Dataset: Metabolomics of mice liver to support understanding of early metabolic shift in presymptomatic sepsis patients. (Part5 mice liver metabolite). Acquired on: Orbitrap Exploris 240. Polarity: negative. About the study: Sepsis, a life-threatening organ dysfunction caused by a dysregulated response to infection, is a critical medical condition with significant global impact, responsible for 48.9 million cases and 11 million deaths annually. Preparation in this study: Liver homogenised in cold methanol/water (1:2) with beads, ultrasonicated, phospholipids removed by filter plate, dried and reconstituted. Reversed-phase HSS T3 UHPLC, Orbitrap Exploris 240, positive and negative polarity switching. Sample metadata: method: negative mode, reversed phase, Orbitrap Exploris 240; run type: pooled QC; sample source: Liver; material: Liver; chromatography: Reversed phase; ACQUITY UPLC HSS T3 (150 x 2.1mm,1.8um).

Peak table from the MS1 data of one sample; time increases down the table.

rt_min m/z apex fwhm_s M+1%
5.46 169.925 4.3e4 12 -
5.46 279.906 3.9e4 8 -
5.47 279.099 2.9e5 3 -
5.47 180.900 2.8e5 10 -
5.47 229.874 2.7e5 26 -
5.47 221.842 1.7e5 10 -
5.47 326.830 1.4e5 10 -
5.47 197.890 9.2e4 10 -
5.47 338.859 8.2e4 27 -
5.47 482.790 6.9e4 22 19
5.47 320.886 6.8e4 27 -
5.47 123.878 5.9e4 9 -
5.47 453.787 5.5e4 25 -
5.47 316.801 4.4e4 8 -
5.48 494.790 7.3e4 27 30
5.48 275.880 5.6e4 12 -
5.48 157.899 4.3e4 8 -
5.48 165.844 4.2e4 8 -
5.48 230.843 4.0e4 8 -
5.48 226.900 3.9e4 8 -
5.50 296.987 2.0e5 3 -
5.50 385.032 1.8e5 4 -
5.50 286.177 1.5e5 2 -
5.50 298.984 1.3e5 4 -
5.50 330.022 1.0e5 3 -
5.50 638.917 9.6e4 3 -
5.50 431.037 9.4e4 3 -
5.50 332.964 8.8e4 3 -
5.50 334.961 8.2e4 3 -
5.50 434.980 7.0e4 3 -
5.50 375.003 6.0e4 3 -
5.50 386.118 5.7e4 3 -
5.50 319.994 4.8e4 4 -
5.51 512.156 2.7e5 3 -
5.51 662.158 2.6e5 3 33
5.51 442.173 2.4e5 3 -
5.51 272.125 2.3e5 3 -
5.51 363.050 2.2e5 3 -
5.51 359.055 1.8e5 3 -
5.51 263.026 1.7e5 3 -
5.51 685.285 1.7e5 2 -
5.51 232.931 1.6e5 8 16
5.51 255.045 1.6e5 3 -
5.51 217.119 1.6e5 3 -
5.51 436.135 1.6e5 3 -
5.51 309.013 1.3e5 4 -
5.51 315.049 1.2e5 3 -
5.51 188.941 1.2e5 8 16
5.51 360.177 1.0e5 3 -
5.51 154.089 9.4e4 3 -
5.51 429.977 8.9e4 2 -
5.51 305.989 8.2e4 3 -
5.51 316.057 7.6e4 3 -
5.51 309.983 7.3e4 3 -
5.51 302.080 6.9e4 3 -
5.51 229.937 6.6e4 9 -
5.51 352.101 6.5e4 3 -
5.51 157.931 6.4e4 7 -
5.51 203.082 5.6e4 8 -
5.51 175.942 5.4e4 8 -
5.51 508.010 4.9e4 3 -
5.51 141.936 4.8e4 3 -
5.51 503.151 4.2e4 4 -
5.51 189.940 4.1e4 7 -
5.51 330.167 4.0e4 3 -
5.51 301.989 3.9e4 3 -
5.52 435.146 2.9e5 3 -
5.52 129.019 2.8e5 3 -
5.52 489.167 2.5e5 3 -
5.52 513.129 1.9e5 3 -
5.52 326.060 1.8e5 3 -
5.52 85.029 1.8e5 3 -
5.52 513.162 1.6e5 3 -
5.52 321.001 1.5e5 3 -
5.52 316.038 1.3e5 4 -
5.52 376.011 1.2e5 4 -
5.52 386.039 1.2e5 4 -
5.52 304.079 1.1e5 3 -
5.52 536.225 1.1e5 2 -
5.52 463.983 1.0e5 4 -
5.52 171.116 9.0e4 3 -
5.52 113.989 8.5e4 7 -
5.52 335.043 7.7e4 4 -
5.52 240.109 7.5e4 3 -
5.52 322.998 7.4e4 3 -
5.52 262.018 7.4e4 3 -
5.52 325.014 6.6e4 3 -
5.52 185.947 6.1e4 7 -
5.52 306.028 5.1e4 3 -
5.52 473.988 5.0e4 3 -
5.52 433.133 5.0e4 3 -
5.52 557.155 4.9e4 3 -
5.52 290.057 4.5e4 3 -
5.52 191.020 4.2e4 7 -
5.52 316.017 4.2e4 5 -
5.52 392.114 4.0e4 3 -
5.53 357.226 2.2e5 3 -
5.53 386.006 1.2e5 3 -
5.53 375.977 1.0e5 3 -
5.53 274.141 8.8e4 3 -
5.53 310.118 8.2e4 3 -
5.53 316.152 5.4e4 5 -
5.53 334.035 4.9e4 3 -
5.55 320.173 1.9e5 3 -
5.55 550.111 1.8e5 3 -
5.55 426.089 1.5e5 3 -
5.55 504.106 9.1e4 3 -
5.55 563.243 4.6e4 3 -
5.56 371.266 1.4e5 3 -
5.56 392.128 1.0e5 3 -
5.56 435.112 9.6e4 3 -
5.56 434.123 6.4e4 3 -
5.57 496.055 2.9e5 3 -
5.57 419.046 2.7e5 3 -
5.57 426.072 2.5e5 3 -
5.57 383.151 2.0e5 3 -
5.57 254.976 2.0e5 3 -
5.57 497.062 1.8e5 3 -
5.57 318.010 1.6e5 3 -
5.57 355.000 1.5e5 3 -
5.57 312.951 1.5e5 3 -
5.57 377.989 1.5e5 3 -
5.57 351.005 1.5e5 3 -
5.57 367.961 1.3e5 3 -
5.57 420.035 1.2e5 3 -
5.57 147.045 1.2e5 3 -
5.57 472.077 1.2e5 3 -
5.57 117.056 1.2e5 3 -
5.57 299.936 1.1e5 3 -
5.57 253.968 1.0e5 3 -
5.57 441.045 1.0e5 3 -
5.57 322.980 9.6e4 3 -
5.57 306.999 9.3e4 3 -
5.57 297.939 8.3e4 3 -
5.57 280.041 8.2e4 3 -
5.57 300.963 7.8e4 3 -
5.57 421.927 7.4e4 3 -
5.57 232.059 7.3e4 4 -
5.57 575.006 6.9e4 3 -
5.57 301.933 6.6e4 3 -
5.57 297.978 6.4e4 3 -
5.57 256.973 6.3e4 3 -
5.57 316.964 6.1e4 3 -
5.57 314.948 5.9e4 3 -
5.57 294.030 5.6e4 3 -
5.57 293.939 5.4e4 3 -
5.57 308.007 5.3e4 3 -
5.57 465.938 4.8e4 3 -
5.57 282.007 4.2e4 3 -
5.57 307.968 3.9e4 3 -
5.58 376.981 1.6e5 5 -
5.58 288.937 1.6e5 4 -
5.58 455.932 1.4e5 3 -
5.58 290.934 8.9e4 4 -
5.58 532.032 8.1e4 3 -
5.58 302.172 7.5e4 3 -
5.58 422.987 7.5e4 4 -
5.58 326.992 7.1e4 3 -
5.58 630.866 6.3e4 4 41
5.58 244.130 5.4e4 3 -
5.58 369.957 4.5e4 3 -
5.58 325.984 4.5e4 3 -
5.58 457.933 4.0e4 4 -
5.59 382.006 2.1e5 3 21
5.59 371.977 1.2e5 2 -
5.59 373.974 6.9e4 2 -
5.59 324.913 6.5e4 4 -
5.59 326.911 6.4e4 4 -
5.59 321.972 6.2e4 4 -
5.59 158.908 6.1e4 15 -
5.59 366.953 5.8e4 4 -
5.59 426.930 5.6e4 3 -
5.60 126.881 2.8e5 90 -
5.60 128.878 1.9e5 76 -
5.60 164.836 1.6e5 76 -
5.60 207.976 4.4e4 37 -
5.61 256.955 1.3e5 56 -
5.61 153.900 9.4e4 57 -
5.61 400.170 5.5e4 3 -
5.61 174.829 4.5e4 30 -
5.62 239.903 2.0e5 76 -
5.62 170.833 1.5e5 34 -
5.62 258.146 1.4e5 3 -
5.62 357.089 7.6e4 3 -
5.62 236.930 6.4e4 52 -
5.62 494.790 6.3e4 36 -
5.62 418.090 5.2e4 3 -
5.62 210.950 5.2e4 34 -
5.62 188.986 5.0e4 3 -
5.62 407.230 4.8e4 2 -
5.63 201.124 2.3e5 3 -
5.63 172.868 1.7e5 67 -
5.63 187.861 1.6e5 34 -
5.63 474.257 1.3e5 3 -
5.63 197.890 1.1e5 66 -
5.63 735.490 9.7e4 3 -
5.63 189.858 9.6e4 45 -
5.63 231.871 9.2e4 34 -
5.63 366.131 5.2e4 3 -
5.63 639.177 4.0e4 3 -
5.65 288.157 1.2e5 3 -
5.65 432.003 7.8e4 2 -
5.66 172.830 9.0e4 34 14
5.67 388.173 2.3e5 3 -
5.67 267.074 1.7e5 3 -
5.67 424.058 6.8e4 3 -
5.68 316.036 1.0e5 3 -
5.68 341.984 8.1e4 3 -
5.69 187.109 1.3e5 3 -
5.69 306.008 1.2e5 3 -
5.69 380.231 6.6e4 3 -
5.69 360.178 5.6e4 3 -
5.69 285.107 4.1e4 3 -
5.72 197.902 1.8e5 13 -
5.72 221.842 1.7e5 12 -
5.72 161.850 1.6e5 12 -
5.72 163.847 1.6e5 11 -
5.72 167.928 1.5e5 12 -
5.72 197.808 1.4e5 12 -
5.72 209.834 1.2e5 12 -
5.72 195.811 1.1e5 13 -
5.72 238.875 9.5e4 12 -
5.72 257.819 9.3e4 12 -
5.72 219.863 9.2e4 12 -
5.72 148.879 8.7e4 13 -
5.72 119.908 8.6e4 8 -
5.72 187.873 8.2e4 12 -
5.72 123.878 7.4e4 13 -
5.72 228.846 6.7e4 11 -
5.72 199.805 6.5e4 13 -
5.72 293.885 6.4e4 12 -
5.72 283.856 6.1e4 10 -
5.72 213.873 5.9e4 13 -
5.72 203.886 5.5e4 12 -
5.72 246.098 5.5e4 3 -
5.72 230.843 5.4e4 12 -
5.72 921.966 5.3e4 3 80
5.72 224.895 5.1e4 11 -
5.72 279.906 4.9e4 12 -
5.72 252.916 4.8e4 12 -
5.72 332.183 4.5e4 3 -
5.72 163.897 4.4e4 3 -
5.72 246.965 3.9e4 12 -
5.73 229.874 2.7e5 53 -
5.73 219.845 2.7e5 12 -
5.73 231.135 1.1e5 3 -
5.73 168.836 1.0e5 34 -
5.73 201.889 9.6e4 12 -
5.73 346.162 8.1e4 3 -
5.73 233.861 5.7e4 12 -
5.73 165.844 4.9e4 12 -
5.73 379.024 4.8e4 3 -
5.73 189.870 4.8e4 12 -
5.73 267.848 4.6e4 12 -
5.74 255.822 8.4e4 27 -
5.74 389.053 6.7e4 3 -
5.74 368.995 5.6e4 3 -
5.74 169.925 5.3e4 12 -
5.74 153.913 5.2e4 12 -
5.74 242.852 4.4e4 11 -
5.75 238.858 1.0e5 34 -
5.75 371.266 8.4e4 3 -
5.75 223.902 7.0e4 13 -
5.75 265.851 6.7e4 12 -
5.75 917.413 5.3e4 3 -
5.75 157.899 5.0e4 32 -
5.75 316.801 4.8e4 33 -
5.75 143.884 4.1e4 8 -
5.76 211.918 2.7e5 13 -
5.76 199.899 7.2e4 13 -
5.76 727.343 6.5e4 3 -
5.76 289.934 4.6e4 12 -
5.76 185.884 3.9e4 12 -
5.77 129.936 2.7e5 13 -
5.77 279.135 2.3e5 3 -
5.77 511.793 8.0e4 33 -
5.77 273.109 7.5e4 3 -
5.77 543.327 5.2e4 3 -
5.77 414.029 5.1e4 3 -
5.77 453.786 4.5e4 35 -
5.78 358.198 1.6e5 3 -
5.78 421.209 1.3e5 3 -
5.78 301.026 9.5e4 2 -
5.78 290.115 5.0e4 3 -
5.79 343.975 2.8e5 3 -
5.79 317.020 2.7e5 3 -
5.79 259.130 2.3e5 3 -
5.79 155.874 2.1e5 32 -
5.79 345.973 2.0e5 3 -
5.79 526.103 2.0e5 3 -
5.79 272.023 1.8e5 2 -
5.79 157.872 1.5e5 31 -
5.79 281.099 1.4e5 3 -
5.79 378.945 1.4e5 3 -
5.79 318.029 1.3e5 3 -
5.79 380.942 1.3e5 3 -
5.79 288.067 1.2e5 3 -
5.79 304.997 1.0e5 3 -
5.79 417.953 1.0e5 3 -
5.79 286.091 9.3e4 3 -
5.79 309.997 9.3e4 3 -
5.79 329.998 9.2e4 3 -
5.79 254.080 7.3e4 3 -
5.79 385.008 7.0e4 4 -
5.79 365.974 7.0e4 3 -
5.79 346.962 6.8e4 3 -
5.79 402.979 6.7e4 3 -
5.79 350.172 6.6e4 3 -
5.79 386.016 5.3e4 3 -
5.79 403.068 5.1e4 3 -
5.79 269.020 4.6e4 3 -
5.79 382.939 4.4e4 3 -
5.79 353.967 4.3e4 3 -
5.79 244.100 4.3e4 3 -
5.79 98.907 3.9e4 29 -
5.79 159.869 3.9e4 28 -
5.81 380.031 1.2e5 3 -
5.81 370.002 1.1e5 3 -
5.81 359.974 1.0e5 3 -
5.81 380.183 1.0e5 3 -
5.81 361.970 4.4e4 3 -
5.82 247.112 2.3e5 3 -
5.82 382.101 1.1e5 3 -
5.82 272.162 3.9e4 3 -
5.83 286.177 8.1e4 5 -
5.83 374.981 4.9e4 3 -
5.84 332.031 9.4e4 3 -
5.84 456.294 8.8e4 3 -
5.84 311.974 5.6e4 3 -
5.84 322.003 5.0e4 3 -
5.85 245.114 1.9e5 3 -
5.85 366.015 1.6e5 3 -
5.85 355.987 1.3e5 3 -
5.85 227.104 1.1e5 3 -
5.85 347.955 5.5e4 3 -
5.85 102.934 5.4e4 28 -
5.85 130.087 4.2e4 4 -
5.86 327.986 2.8e5 3 -
5.86 371.230 1.9e5 3 -
5.86 301.050 1.1e5 3 -
5.86 300.041 9.1e4 3 -
5.86 290.013 8.1e4 3 -
5.86 269.112 6.7e4 3 -
5.86 248.904 6.4e4 21 -
5.86 291.021 5.5e4 3 -
5.86 334.024 3.9e4 5 -
5.87 670.301 5.3e4 3 -
5.88 330.052 2.6e5 3 -
5.88 356.000 1.8e5 3 -
5.88 304.130 1.1e5 3 -
5.88 357.997 1.1e5 3 -
5.88 322.020 1.0e5 3 -
5.88 345.128 1.0e5 3 -
5.88 288.157 9.8e4 3 -
5.88 331.060 5.5e4 3 -
5.90 302.161 6.7e4 3 -
5.91 279.084 1.2e5 3 -
5.91 587.246 1.0e5 3 60
5.91 257.913 8.2e4 58 -
5.91 459.171 7.4e4 3 -
5.91 240.855 6.9e4 34 -
5.91 141.868 4.8e4 35 -
5.92 381.155 4.6e4 3 -
5.92 656.715 4.0e4 26 -
5.93 148.879 8.1e4 20 -
5.93 133.907 6.5e4 5 -
5.93 224.895 5.6e4 20 -
5.93 141.912 4.2e4 41 -
5.94 343.130 7.7e4 3 -
5.94 358.198 6.8e4 3 -
5.95 364.049 2.6e5 3 -
5.95 374.078 2.4e5 3 -
5.95 354.021 1.8e5 3 -
5.95 311.107 1.5e5 3 12
5.95 356.018 1.1e5 3 -
5.95 366.046 7.3e4 3 -
5.95 329.081 5.7e4 3 -
5.95 286.177 5.4e4 3 -
5.95 319.052 4.3e4 2 -
5.96 538.165 1.7e5 3 -
5.96 405.144 4.0e4 3 -
5.97 313.049 7.5e4 3 -
5.97 383.995 5.9e4 3 -
5.97 345.178 5.2e4 5 -
5.97 678.278 4.3e4 3 -
5.97 212.882 4.1e4 30 -
5.99 699.424 1.3e5 3 86
5.99 241.119 1.1e5 3 -
5.99 358.047 9.0e4 3 -
5.99 788.864 7.1e4 3 98
5.99 281.112 7.1e4 3 -
5.99 330.203 6.3e4 5 -
5.99 348.018 6.3e4 3 -
6.00 407.157 2.8e5 3 -
6.00 350.172 1.2e5 3 -
6.01 129.936 2.0e5 20 -
6.01 267.081 6.8e4 3 -
6.01 391.946 5.1e4 3 -
6.01 355.969 4.7e4 3 -
6.02 130.087 1.2e5 3 -
